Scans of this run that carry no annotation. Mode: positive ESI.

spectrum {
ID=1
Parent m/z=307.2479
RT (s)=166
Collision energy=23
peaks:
72.888 316 | 85.875 288 | 148.895 311 | 157.007 320 | 170.093 281 | 232.738 319 | 292.999 1000
}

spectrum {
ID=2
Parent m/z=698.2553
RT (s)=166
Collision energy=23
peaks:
80.948 659 | 109.924 369 | 163.879 391 | 221.084 457 | 239.095 720 | 275.217 381 | 295.104 540 | 318.048 448 | 369.122 1000 | 485.841 452
511.822 400 | 513.670 357 | 531.050 395
}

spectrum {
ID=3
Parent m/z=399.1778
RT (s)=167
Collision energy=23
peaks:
52.987 29 | 84.902 35 | 92.862 31 | 284.820 32 | 399.178 1000
}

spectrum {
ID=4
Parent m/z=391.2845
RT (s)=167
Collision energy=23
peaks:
103.952 703 | 120.864 621 | 292.999 888 | 306.018 707 | 307.013 1000
}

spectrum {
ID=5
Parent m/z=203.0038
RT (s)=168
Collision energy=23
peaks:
74.945 81 | 180.032 73 | 188.988 190 | 203.004 1000
}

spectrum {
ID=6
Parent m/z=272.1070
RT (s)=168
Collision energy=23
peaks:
59.755 94 | 60.876 105 | 61.108 110 | 61.767 94 | 88.368 89 | 272.107 1000
}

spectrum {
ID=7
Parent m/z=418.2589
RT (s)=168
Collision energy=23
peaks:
63.951 961 | 68.083 1000 | 86.067 966 | 103.928 944 | 103.972 828 | 228.937 842 | 253.901 861
}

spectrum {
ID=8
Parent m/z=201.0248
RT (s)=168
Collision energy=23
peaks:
54.921 103 | 135.140 100 | 170.811 103 | 171.014 127 | 187.009 759 | 189.006 418 | 201.025 1000
}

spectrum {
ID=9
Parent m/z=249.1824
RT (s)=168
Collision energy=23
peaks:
59.960 8 | 249.182 1000
}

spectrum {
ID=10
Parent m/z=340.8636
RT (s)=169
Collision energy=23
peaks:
53.010 323 | 76.103 291 | 80.948 1000 | 93.071 376 | 122.975 276 | 171.970 276 | 173.096 375 | 326.891 292
}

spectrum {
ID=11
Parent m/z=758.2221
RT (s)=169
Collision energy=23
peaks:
80.948 143 | 91.057 42 | 103.019 39 | 111.940 39 | 144.148 42 | 149.045 57 | 167.055 82 | 185.977 38 | 221.085 141 | 225.043 110
239.095 169 | 281.051 278 | 283.032 48 | 295.104 109 | 299.062 1000 | 341.017 77 | 355.070 408 | 359.029 440 | 415.037 413 | 429.089 646
503.107 564 | 758.220 48
}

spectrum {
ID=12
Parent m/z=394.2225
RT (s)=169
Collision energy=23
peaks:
110.064 533 | 145.157 541 | 202.089 1000 | 306.889 586 | 367.744 625 | 388.817 566
}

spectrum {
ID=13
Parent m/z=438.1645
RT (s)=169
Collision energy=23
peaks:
94.957 598 | 295.169 672 | 344.398 555 | 344.678 559 | 424.951 1000
}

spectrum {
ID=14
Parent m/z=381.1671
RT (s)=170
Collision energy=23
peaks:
140.071 95 | 194.794 94 | 222.060 88 | 279.152 81 | 376.024 110 | 381.168 1000
}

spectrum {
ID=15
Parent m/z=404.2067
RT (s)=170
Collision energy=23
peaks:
153.103 919 | 177.064 856 | 260.739 896 | 344.395 1000
}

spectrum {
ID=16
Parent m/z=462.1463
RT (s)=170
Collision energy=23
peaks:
57.918 967 | 106.053 892 | 183.992 1000 | 187.182 916
}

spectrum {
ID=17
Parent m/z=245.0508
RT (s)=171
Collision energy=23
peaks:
81.014 139 | 231.035 1000
}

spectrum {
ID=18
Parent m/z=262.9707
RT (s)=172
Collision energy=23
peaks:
71.907 112 | 163.210 103 | 245.228 124 | 248.955 151 | 262.970 1000
}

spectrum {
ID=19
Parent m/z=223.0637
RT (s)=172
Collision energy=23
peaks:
181.075 109 | 207.033 127 | 209.010 92 | 223.064 1000
}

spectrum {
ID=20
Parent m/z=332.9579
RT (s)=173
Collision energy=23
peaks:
60.047 104 | 61.936 110 | 200.110 115 | 291.002 257 | 305.019 201 | 332.957 1000
}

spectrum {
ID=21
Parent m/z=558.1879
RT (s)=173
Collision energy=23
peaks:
66.768 928 | 67.901 719 | 68.559 688 | 108.488 845 | 175.117 762 | 202.788 1000 | 218.321 723
}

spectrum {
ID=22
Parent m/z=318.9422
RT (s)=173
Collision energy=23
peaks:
101.112 43 | 275.007 171 | 287.006 70 | 305.017 1000 | 318.942 272
}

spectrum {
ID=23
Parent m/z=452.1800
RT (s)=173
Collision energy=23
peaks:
82.940 812 | 82.945 758 | 135.973 688 | 285.236 1000
}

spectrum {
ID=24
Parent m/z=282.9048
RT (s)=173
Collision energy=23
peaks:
147.846 1000 | 213.856 923
}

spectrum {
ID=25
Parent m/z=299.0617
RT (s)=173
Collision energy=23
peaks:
69.076 444 | 70.026 429 | 73.064 479 | 211.789 503 | 281.051 850 | 299.062 1000
}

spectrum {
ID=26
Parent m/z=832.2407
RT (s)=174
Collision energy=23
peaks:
87.036 71 | 97.912 73 | 239.096 119 | 281.052 122 | 299.061 342 | 355.070 1000 | 359.029 123 | 373.081 94 | 412.364 79 | 415.036 121
429.088 143
}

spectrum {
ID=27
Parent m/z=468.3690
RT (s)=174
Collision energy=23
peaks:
57.992 140 | 184.073 1000 | 245.227 247 | 263.237 437 | 274.817 163 | 280.263 287 | 298.274 257 | 317.715 152 | 346.193 142 | 401.290 146
432.875 147 | 468.366 294
}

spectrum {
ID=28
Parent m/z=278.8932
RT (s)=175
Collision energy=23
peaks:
80.948 1000 | 85.043 378 | 85.093 389 | 261.221 471 | 276.762 389
}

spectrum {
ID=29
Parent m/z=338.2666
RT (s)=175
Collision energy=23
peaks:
66.883 98 | 88.978 88 | 192.911 104 | 331.895 102 | 338.266 1000
}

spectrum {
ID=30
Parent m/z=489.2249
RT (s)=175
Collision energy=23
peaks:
102.886 82 | 105.042 73 | 136.827 99 | 240.119 95 | 489.225 1000
}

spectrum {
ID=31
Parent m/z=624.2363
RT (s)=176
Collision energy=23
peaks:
221.085 950 | 230.154 667 | 291.787 776 | 295.103 1000 | 382.050 804 | 547.543 751 | 554.373 770
}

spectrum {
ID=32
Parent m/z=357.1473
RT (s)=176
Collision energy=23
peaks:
60.960 135 | 76.028 130 | 287.007 228 | 357.147 1000
}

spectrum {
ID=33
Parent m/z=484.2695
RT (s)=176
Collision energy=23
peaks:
60.055 755 | 62.946 764 | 144.129 819 | 163.198 696 | 166.938 727 | 194.020 766 | 202.066 1000 | 234.911 675 | 467.982 740 | 484.274 910
}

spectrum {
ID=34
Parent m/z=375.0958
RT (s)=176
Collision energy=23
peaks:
52.986 53 | 243.984 68 | 268.075 67 | 276.986 282 | 291.002 1000 | 309.012 112 | 332.958 73
}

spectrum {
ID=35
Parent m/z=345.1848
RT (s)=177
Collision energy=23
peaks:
64.295 524 | 72.626 470 | 80.147 435 | 202.089 1000 | 204.968 534 | 216.596 457
}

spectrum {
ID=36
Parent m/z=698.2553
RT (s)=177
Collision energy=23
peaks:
80.876 359 | 116.145 376 | 129.107 382 | 221.085 784 | 239.095 1000 | 295.103 689 | 556.984 388 | 569.789 365
}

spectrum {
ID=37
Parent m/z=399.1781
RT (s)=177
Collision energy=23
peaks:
136.117 29 | 154.198 25 | 394.712 29 | 399.178 1000
}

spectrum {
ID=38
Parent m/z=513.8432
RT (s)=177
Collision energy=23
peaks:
202.089 1000 | 202.136 558 | 221.788 541 | 267.170 457 | 442.489 550 | 443.902 596 | 506.572 518
}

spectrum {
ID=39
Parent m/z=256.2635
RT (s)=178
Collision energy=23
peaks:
256.263 1000
}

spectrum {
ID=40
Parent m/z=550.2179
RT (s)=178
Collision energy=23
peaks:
64.892 703 | 106.926 805 | 148.031 796 | 177.788 780 | 267.706 772 | 481.534 1000 | 501.242 849
}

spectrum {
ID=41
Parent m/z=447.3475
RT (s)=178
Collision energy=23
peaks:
61.407 857 | 83.990 870 | 89.187 923 | 99.783 971 | 113.700 966 | 146.421 969 | 216.949 1000 | 445.798 885
}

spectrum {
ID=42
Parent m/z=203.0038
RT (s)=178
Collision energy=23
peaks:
61.978 120 | 101.015 107 | 152.931 126 | 188.989 329 | 203.004 1000
}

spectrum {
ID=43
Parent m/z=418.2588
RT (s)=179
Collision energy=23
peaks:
128.126 899 | 294.751 911 | 418.259 1000
}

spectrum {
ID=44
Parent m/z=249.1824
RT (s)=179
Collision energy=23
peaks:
52.071 21 | 82.096 18 | 249.183 1000
}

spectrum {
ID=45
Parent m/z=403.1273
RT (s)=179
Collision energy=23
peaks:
101.784 106 | 102.412 109 | 126.963 100 | 276.986 1000
}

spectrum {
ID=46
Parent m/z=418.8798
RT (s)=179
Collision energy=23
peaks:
119.907 915 | 147.065 866 | 288.166 1000
}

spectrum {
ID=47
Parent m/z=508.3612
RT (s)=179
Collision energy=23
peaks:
57.892 129 | 83.081 118 | 100.932 129 | 239.146 132 | 455.336 111 | 508.359 1000
}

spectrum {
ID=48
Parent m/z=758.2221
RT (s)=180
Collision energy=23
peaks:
80.948 95 | 126.055 38 | 149.045 65 | 167.056 145 | 221.084 137 | 225.043 83 | 239.095 199 | 281.051 297 | 295.103 95 | 299.062 1000
300.853 41 | 303.756 39 | 341.018 106 | 355.069 361 | 359.028 353 | 397.279 44 | 415.036 438 | 429.088 653 | 503.107 536 | 648.998 46
728.746 41 | 758.223 84
}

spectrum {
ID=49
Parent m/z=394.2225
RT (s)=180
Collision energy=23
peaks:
53.178 911 | 57.282 954 | 76.501 1000 | 137.621 797 | 138.162 940 | 236.478 946 | 283.921 827 | 384.608 887
}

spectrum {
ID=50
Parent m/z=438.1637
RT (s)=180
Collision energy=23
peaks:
154.155 707 | 165.190 662 | 187.083 674 | 203.026 685 | 267.837 623 | 304.913 636 | 424.953 1000
}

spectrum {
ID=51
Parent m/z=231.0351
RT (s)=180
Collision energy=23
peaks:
114.857 92 | 169.804 83 | 203.213 98 | 210.190 91 | 211.875 84 | 217.019 823 | 231.035 1000
}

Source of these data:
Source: Homo sapiens
Mass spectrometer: Thermo Orbitrap Exploris 240
Preparation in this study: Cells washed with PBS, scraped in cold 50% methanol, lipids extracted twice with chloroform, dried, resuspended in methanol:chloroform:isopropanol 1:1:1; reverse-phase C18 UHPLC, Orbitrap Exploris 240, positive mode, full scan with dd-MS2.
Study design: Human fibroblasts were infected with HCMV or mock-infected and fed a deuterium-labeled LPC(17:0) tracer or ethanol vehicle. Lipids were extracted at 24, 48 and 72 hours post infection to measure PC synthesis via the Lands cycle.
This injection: strain: HFF-hTERT fibroblasts; material: cultured fibroblast cells; treatment: mock infection; time: 72 hours post infection
Study: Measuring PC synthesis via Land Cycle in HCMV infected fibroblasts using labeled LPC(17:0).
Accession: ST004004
